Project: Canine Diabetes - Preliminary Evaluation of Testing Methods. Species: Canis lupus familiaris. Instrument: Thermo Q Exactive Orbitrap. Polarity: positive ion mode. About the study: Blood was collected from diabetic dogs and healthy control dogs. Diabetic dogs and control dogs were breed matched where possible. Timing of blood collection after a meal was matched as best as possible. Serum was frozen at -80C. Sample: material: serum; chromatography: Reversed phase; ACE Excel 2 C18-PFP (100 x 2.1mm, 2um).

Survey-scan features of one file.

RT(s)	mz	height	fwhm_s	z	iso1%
3	161.082	1.1e6	1	-	-
4	131.929	9.7e5	1	-	-
4	113.045	7.8e5	1	-	-
4	127.072	7.6e5	1	-	-
4	126.077	2.7e5	1	-	-
4	133.926	2.6e5	1	-	-
4	121.051	2.5e5	1	-	-
4	140.057	2.1e5	1	-	-
4	247.166	1.1e6	1	-	-
4	128.118	1.1e6	1	-	-
4	782.567	9.8e5	1	1	50
4	74.096	8.0e5	1	-	-
4	808.584	6.8e5	1	1	38
4	406.249	6.5e5	1	-	-
4	105.042	5.7e5	1	-	-
4	242.284	5.6e5	1	-	-
4	788.612	5.5e5	1	1	38
4	176.952	5.2e5	1	-	-
4	804.552	4.6e5	1	1	65
4	780.551	4.2e5	1	-	-
4	166.097	4.0e5	1	-	-
4	120.015	4.0e5	1	-	-
4	421.770	3.4e5	1	-	-
4	318.886	3.3e5	1	-	-
4	806.566	3.3e5	1	-	-
4	88.112	2.9e5	1	-	-
4	369.350	2.4e5	1	-	-
4	810.597	2.3e5	1	-	-
4	159.982	1.9e5	1	-	-
4	165.983	1.8e5	1	-	-
4	81.045	1.3e6	1	-	-
4	139.988	1.2e6	1	-	-
4	103.086	1.1e6	1	-	-
4	282.910	9.0e5	1	1	12
4	420.761	8.6e5	1	-	-
4	226.011	7.1e5	1	-	-
4	418.747	6.8e5	1	2	73
4	165.090	5.7e5	1	-	-
4	87.092	5.7e5	1	-	-
4	91.008	5.3e5	1	-	-
4	122.071	5.2e5	1	-	-
4	87.055	5.1e5	1	-	-
4	86.096	4.8e5	2	-	-
4	92.503	4.5e5	1	-	-
4	97.076	4.3e5	1	-	-
4	108.518	4.0e5	1	-	-
4	431.755	3.6e5	1	-	-
4	165.113	3.5e5	1	-	-
4	140.082	2.8e5	1	-	-
4	429.739	2.7e5	1	-	-
4	432.760	2.6e5	1	-	-
4	131.081	2.5e5	2	-	-
4	478.329	2.5e5	1	-	-
4	133.530	2.5e5	1	-	-
4	254.915	2.5e5	1	-	-
4	125.071	2.3e5	1	-	-
4	185.983	2.2e5	1	-	-
4	337.166	2.1e5	1	-	-
4	405.748	2.1e5	1	-	-
4	145.954	1.9e5	1	-	-
4	142.991	1.8e5	1	-	-
4	171.149	1.7e5	34	-	-
4	114.016	1.4e6	1	-	-
4	77.500	7.3e5	1	-	-
4	100.011	7.0e5	1	-	-
4	101.509	6.9e5	1	-	-
4	100.014	6.2e5	1	-	-
4	140.995	5.5e5	1	-	-
4	113.518	5.4e5	1	-	-
4	78.999	4.9e5	1	-	-
4	132.035	4.8e5	1	-	-
4	205.017	4.6e5	1	-	-
4	163.991	4.4e5	1	-	-
4	91.006	3.8e5	1	-	-
4	118.028	2.9e5	1	-	-
4	133.032	2.7e5	1	-	-
4	70.991	2.6e5	1	-	-
4	122.964	2.6e5	1	-	-
4	228.007	2.1e5	1	-	-
4	79.997	1.9e5	1	-	-
4	92.006	1.8e5	1	-	-
4	122.096	1.7e5	1	-	-
4	148.474	1.3e6	1	-	-
4	159.969	1.3e6	1	-	-
4	118.086	1.3e6	34	-	-
4	94.045	1.3e6	1	-	-
4	287.888	1.2e6	1	-	-
4	139.963	1.1e6	1	-	-
4	130.533	1.1e6	1	-	-
4	119.025	9.3e5	1	-	-
4	162.998	9.2e5	4	-	-
4	107.517	9.0e5	1	-	-
4	105.520	7.2e5	1	-	-
4	152.995	7.0e5	1	-	-
4	300.920	5.6e5	1	-	-
4	200.995	5.5e5	1	-	-
4	137.987	5.5e5	1	-	-
4	168.987	5.2e5	1	-	-
4	77.001	4.6e5	1	-	-
4	153.993	4.6e5	1	-	-
4	196.017	4.1e5	1	-	-
4	271.916	3.9e5	1	-	-
4	197.000	3.9e5	1	-	-
4	138.495	3.8e5	1	-	-
4	208.039	3.8e5	1	-	-
4	87.004	3.7e5	1	-	-
4	234.956	3.5e5	1	-	-
4	327.918	3.4e5	1	-	-
4	286.891	3.2e5	1	-	-
4	119.523	3.0e5	1	-	-
4	312.942	3.0e5	1	-	-
4	201.991	2.9e5	1	-	-
4	96.960	2.8e5	1	-	-
4	163.491	2.8e5	1	-	-
4	147.976	2.7e5	1	-	-
4	78.500	2.5e5	1	-	-
4	131.974	2.4e5	1	-	-
4	199.029	2.2e5	1	-	-
4	96.514	2.2e5	1	-	-
4	95.044	2.0e5	1	-	-
4	161.002	2.0e5	1	-	-
4	115.964	2.0e5	2	-	-
4	164.994	1.8e5	3	-	-
4	116.107	1.8e5	1	-	-
4	108.015	1.7e5	1	-	-
4	130.521	7.5e5	1	-	-
4	116.524	6.5e5	1	-	-
4	195.993	6.0e5	2	-	-
4	147.970	3.8e5	1	-	-
4	149.988	3.6e5	1	-	-
4	119.013	3.2e5	1	-	-
4	223.988	3.0e5	2	-	-
4	167.998	2.8e5	1	-	-
4	108.023	2.0e5	1	-	-
5	130.966	1.2e6	2	-	-
5	199.987	1.2e6	2	-	-
5	126.972	2.6e5	2	-	-
5	169.997	1.9e5	2	-	-
6	104.107	7.1e5	24	1	6
7	185.023	5.7e5	15	-	-
8	97.065	2.0e5	20	-	-
9	87.044	7.9e5	17	-	-
9	129.091	1.1e6	22	-	-
9	176.972	3.8e5	31	-	-
9	171.138	2.0e5	30	-	-
10	99.080	2.7e5	18	-	-
10	186.956	2.8e5	32	-	-
11	111.080	3.9e5	26	-	-
11	86.060	2.0e5	33	-	-
11	94.005	5.4e5	19	-	-
11	85.065	2.9e5	17	-	-
11	96.002	2.0e5	17	-	-
11	127.112	2.6e5	26	1	10
12	99.044	3.6e5	32	-	-
12	102.091	2.7e5	34	-	-
12	143.106	6.3e5	24	-	-
12	113.096	2.9e5	23	-	-
12	85.028	2.9e5	32	-	-
12	139.075	1.7e5	31	-	-
12	113.060	5.7e5	32	-	-
13	108.536	5.4e5	22	-	-
13	200.995	6.2e5	28	-	-
13	88.076	4.4e5	34	-	-
13	125.096	3.6e5	31	-	-
13	109.101	2.0e5	31	-	-
13	125.060	1.9e5	31	-	-
13	102.055	3.0e5	32	-	-
14	139.112	1.9e5	31	-	-
14	117.055	3.2e5	31	-	-
14	141.091	2.8e5	31	-	-
14	129.055	2.6e5	30	-	-
14	157.122	3.1e5	31	-	-
14	115.039	2.1e5	29	-	-
15	127.075	4.0e5	31	-	-
15	119.081	1.1e6	22	1	5
15	114.055	3.6e5	32	-	-
15	88.039	2.6e5	29	-	-
15	100.039	2.4e5	32	-	-
15	111.044	1.9e5	32	-	-
15	103.050	1.8e5	33	-	-
15	143.070	2.1e5	30	-	-
16	128.070	2.0e5	33	-	-
16	120.077	1.7e5	27	-	-
16	203.033	1.8e5	23	-	-
17	103.039	2.0e5	29	-	-
18	97.028	5.1e5	28	-	-
19	177.979	3.4e5	26	-	-
30	135.945	1.9e5	25	-	-
32	139.982	6.2e5	29	-	-
32	116.966	1.9e5	22	-	-
33	136.953	6.6e5	21	-	-
34	139.963	4.5e5	26	-	-
34	157.974	2.7e5	26	-	-
34	118.942	8.6e5	21	-	-
34	122.019	4.9e5	28	-	-
34	89.035	2.1e5	29	-	-
35	143.039	3.9e5	5	-	-
35	176.013	3.3e5	5	-	-
35	97.008	2.8e5	5	-	-
35	138.034	2.5e5	5	-	-
